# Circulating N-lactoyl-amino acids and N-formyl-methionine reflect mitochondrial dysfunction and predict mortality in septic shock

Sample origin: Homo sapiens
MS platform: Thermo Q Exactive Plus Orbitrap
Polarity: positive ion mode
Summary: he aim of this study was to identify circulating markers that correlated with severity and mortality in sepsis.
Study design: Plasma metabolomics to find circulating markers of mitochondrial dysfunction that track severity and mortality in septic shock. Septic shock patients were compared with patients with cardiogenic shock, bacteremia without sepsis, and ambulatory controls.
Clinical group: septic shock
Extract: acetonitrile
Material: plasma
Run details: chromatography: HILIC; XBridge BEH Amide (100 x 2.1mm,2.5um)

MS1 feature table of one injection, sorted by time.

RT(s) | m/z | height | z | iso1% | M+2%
385 | 286.151 | 1.2e5 | - | - | -
385 | 173.128 | 1.1e5 | - | - | -
385 | 229.129 | 8.1e4 | - | - | -
385 | 257.062 | 7.9e4 | - | - | -
385 | 190.119 | 7.0e4 | - | - | -
385 | 304.150 | 5.6e4 | - | - | -
385 | 290.884 | 5.5e4 | - | - | -
386 | 393.119 | 8.7e5 | - | - | -
386 | 191.066 | 5.0e5 | - | - | -
386 | 171.096 | 3.0e5 | - | - | -
386 | 111.055 | 2.9e5 | - | - | -
386 | 194.033 | 1.9e5 | - | - | -
386 | 232.129 | 1.8e5 | - | - | -
386 | 213.048 | 1.7e5 | - | - | -
386 | 129.139 | 1.4e5 | - | - | -
386 | 145.134 | 1.2e5 | - | - | -
386 | 229.154 | 1.2e5 | - | - | -
386 | 399.127 | 1.2e5 | - | - | -
386 | 349.110 | 1.1e5 | - | - | -
386 | 275.100 | 1.1e5 | - | - | -
386 | 108.056 | 1.1e5 | - | - | -
386 | 392.116 | 1.1e5 | - | - | -
386 | 250.892 | 1.1e5 | - | - | -
386 | 153.158 | 1.0e5 | - | - | -
386 | 76.076 | 8.8e4 | - | - | -
386 | 675.245 | 8.5e4 | - | - | -
386 | 235.030 | 8.2e4 | - | - | -
386 | 119.090 | 8.0e4 | - | - | -
386 | 301.038 | 8.0e4 | - | - | -
386 | 245.113 | 7.9e4 | - | - | -
386 | 290.160 | 6.4e4 | - | - | -
386 | 395.117 | 6.1e4 | - | - | -
386 | 184.920 | 5.9e4 | - | - | -
386 | 116.107 | 5.6e4 | - | - | -
388 | 156.072 | 7.9e4 | - | - | -
388 | 70.065 | 7.5e4 | - | - | -
389 | 204.913 | 3.5e5 | - | - | -
389 | 270.885 | 1.8e5 | - | - | -
389 | 286.916 | 1.7e5 | - | - | -
389 | 368.002 | 6.9e4 | - | - | -
389 | 342.016 | 6.9e4 | - | - | -
390 | 365.203 | 6.6e5 | 1 | 16 | -
390 | 246.923 | 4.0e5 | - | - | -
390 | 371.223 | 3.5e5 | - | - | -
390 | 102.055 | 3.3e5 | - | - | -
390 | 346.020 | 2.7e5 | - | - | -
390 | 176.067 | 2.0e5 | - | - | -
390 | 176.103 | 1.8e5 | - | - | -
390 | 426.801 | 1.4e5 | - | - | -
390 | 145.097 | 1.3e5 | - | - | -
390 | 130.086 | 1.0e5 | - | - | -
390 | 219.097 | 6.6e4 | - | - | -
391 | 298.052 | 1.2e6 | 1 | 8 | 9
391 | 84.044 | 8.7e5 | 1 | 5 | -
391 | 191.103 | 8.1e5 | 1 | 10 | -
391 | 183.965 | 7.1e5 | - | - | -
391 | 205.118 | 5.1e5 | - | - | -
391 | 502.786 | 5.0e5 | - | - | -
391 | 157.061 | 3.9e5 | 1 | 7 | -
391 | 364.171 | 3.7e5 | - | - | -
391 | 286.103 | 3.6e5 | - | - | -
391 | 320.034 | 3.2e5 | - | - | -
391 | 144.934 | 2.9e5 | - | - | -
391 | 435.016 | 2.7e5 | 1 | 23 | 15
391 | 204.123 | 2.6e5 | - | - | -
391 | 445.160 | 2.4e5 | - | - | -
391 | 622.735 | 2.3e5 | - | - | -
391 | 148.080 | 2.2e5 | - | - | -
391 | 371.187 | 2.1e5 | - | - | -
391 | 159.113 | 1.8e5 | - | - | -
391 | 194.118 | 1.8e5 | - | - | -
391 | 125.071 | 1.7e5 | - | - | -
391 | 72.081 | 1.7e5 | - | - | -
391 | 413.034 | 1.6e5 | - | - | -
391 | 337.153 | 1.6e5 | - | - | -
391 | 456.998 | 1.5e5 | 1 | 24 | -
391 | 144.102 | 1.3e5 | - | - | -
391 | 166.916 | 1.1e5 | - | - | -
391 | 492.875 | 1.1e5 | - | - | -
391 | 497.094 | 1.1e5 | - | - | -
391 | 133.061 | 1.1e5 | - | - | -
391 | 106.050 | 1.1e5 | - | - | -
391 | 109.060 | 9.9e4 | - | - | -
391 | 263.123 | 9.9e4 | - | - | -
391 | 250.038 | 8.9e4 | - | - | -
391 | 120.957 | 8.3e4 | - | - | -
391 | 504.781 | 8.2e4 | - | - | -
391 | 332.145 | 8.2e4 | - | - | -
391 | 764.667 | 8.0e4 | - | - | -
391 | 617.044 | 7.9e4 | - | - | -
391 | 375.187 | 7.7e4 | - | - | -
391 | 760.583 | 6.6e4 | - | - | -
391 | 144.943 | 6.2e4 | - | - | -
391 | 535.073 | 5.9e4 | - | - | -
391 | 146.980 | 5.8e4 | - | - | -
392 | 241.070 | 9.7e5 | 2 | 25 | -
392 | 274.092 | 4.9e5 | 1 | 14 | -
392 | 257.932 | 4.1e5 | - | - | -
392 | 247.092 | 4.0e5 | - | - | -
392 | 292.103 | 3.8e5 | - | - | -
392 | 240.906 | 3.4e5 | - | - | -
392 | 133.028 | 3.3e5 | - | - | -
392 | 264.884 | 3.1e5 | - | - | -
392 | 278.862 | 3.0e5 | - | - | -
392 | 307.113 | 2.8e5 | 1 | 13 | -
392 | 135.096 | 2.7e5 | - | - | -
392 | 158.912 | 2.5e5 | - | - | -
392 | 656.201 | 2.3e5 | - | - | -
392 | 454.155 | 2.2e5 | - | - | -
392 | 149.056 | 1.9e5 | - | - | -
392 | 238.092 | 1.8e5 | - | - | -
392 | 398.811 | 1.7e5 | - | - | -
392 | 377.881 | 1.5e5 | - | - | -
392 | 384.832 | 1.5e5 | - | - | -
392 | 252.977 | 1.5e5 | - | - | -
392 | 497.830 | 1.5e5 | - | - | -
392 | 742.684 | 1.4e5 | - | - | -
392 | 100.076 | 1.3e5 | - | - | -
392 | 148.060 | 1.3e5 | - | - | -
392 | 123.055 | 1.2e5 | - | - | -
392 | 617.780 | 1.2e5 | - | - | -
392 | 81.045 | 1.2e5 | - | - | -
392 | 612.825 | 1.1e5 | - | - | -
392 | 360.149 | 1.1e5 | - | - | -
392 | 144.982 | 1.0e5 | - | - | -
392 | 192.050 | 1.0e5 | - | - | -
392 | 153.066 | 9.4e4 | - | - | -
392 | 330.599 | 8.8e4 | - | - | -
392 | 776.150 | 8.7e4 | - | - | -
392 | 213.087 | 8.6e4 | - | - | -
392 | 351.103 | 8.3e4 | - | - | -
392 | 134.117 | 8.3e4 | - | - | -
392 | 252.108 | 8.0e4 | - | - | -
392 | 518.760 | 7.9e4 | - | - | -
392 | 634.218 | 7.5e4 | - | - | -
392 | 136.062 | 7.3e4 | - | - | -
392 | 264.892 | 7.2e4 | - | - | -
392 | 737.729 | 7.0e4 | - | - | -
392 | 128.107 | 6.8e4 | - | - | -
392 | 146.081 | 6.8e4 | - | - | -
392 | 554.966 | 5.9e4 | - | - | -
392 | 143.938 | 5.7e4 | - | - | -
394 | 292.114 | 2.1e5 | - | - | -
394 | 84.081 | 2.0e5 | - | - | -
394 | 100.039 | 7.3e4 | - | - | -
394 | 115.050 | 6.3e4 | - | - | -
394 | 99.067 | 5.7e4 | - | - | -
395 | 284.870 | 7.0e5 | - | - | -
395 | 116.071 | 5.3e5 | 1 | 5 | -
395 | 404.819 | 3.5e5 | - | - | -
395 | 231.098 | 3.2e5 | - | - | -
395 | 317.056 | 2.8e5 | 1 | 11 | -
395 | 297.108 | 2.7e5 | 1 | 15 | -
395 | 74.096 | 2.3e5 | - | - | -
395 | 309.129 | 2.2e5 | - | - | -
395 | 171.076 | 1.8e5 | - | - | -
395 | 414.053 | 1.6e5 | - | - | -
395 | 175.083 | 1.2e5 | - | - | -
395 | 90.055 | 1.0e5 | - | - | -
395 | 256.300 | 1.0e5 | - | - | -
395 | 262.104 | 9.8e4 | - | - | -
395 | 242.067 | 9.8e4 | - | - | -
395 | 172.172 | 8.6e4 | - | - | -
395 | 759.572 | 8.2e4 | - | - | -
395 | 782.568 | 7.9e4 | - | - | -
395 | 300.844 | 7.9e4 | - | - | -
395 | 214.032 | 7.5e4 | - | - | -
395 | 310.113 | 6.7e4 | - | - | -
395 | 152.071 | 6.4e4 | - | - | -
395 | 446.164 | 6.4e4 | - | - | -
395 | 126.055 | 6.2e4 | - | - | -
395 | 286.865 | 5.9e4 | - | - | -
396 | 114.066 | 5.7e5 | - | - | -
396 | 88.076 | 5.4e5 | - | - | -
396 | 306.852 | 3.4e5 | - | - | -
396 | 75.055 | 2.7e5 | - | - | -
396 | 261.108 | 2.3e5 | - | - | -
396 | 104.071 | 2.2e5 | - | - | -
396 | 230.116 | 2.0e5 | - | - | -
396 | 407.213 | 1.9e5 | - | - | -
396 | 180.894 | 1.7e5 | - | - | -
396 | 144.928 | 1.7e5 | - | - | -
396 | 221.077 | 1.6e5 | - | - | -
396 | 243.097 | 1.4e5 | - | - | -
396 | 481.132 | 1.3e5 | 1 | 21 | -
396 | 374.129 | 1.0e5 | - | - | -
396 | 350.155 | 8.3e4 | - | - | -
396 | 448.782 | 6.4e4 | - | - | -
396 | 137.071 | 6.0e4 | - | - | -
396 | 285.119 | 5.9e4 | - | - | -
397 | 122.081 | 5.4e5 | - | - | -
397 | 124.087 | 3.5e5 | - | - | -
397 | 286.140 | 3.4e5 | - | - | -
397 | 318.129 | 2.8e5 | 1 | 15 | -
397 | 169.058 | 2.5e5 | - | - | -
397 | 162.076 | 2.3e5 | - | - | -
397 | 365.174 | 1.7e5 | - | - | -
397 | 527.158 | 1.6e5 | - | - | -
397 | 233.113 | 1.6e5 | - | - | -
397 | 302.135 | 1.5e5 | - | - | -
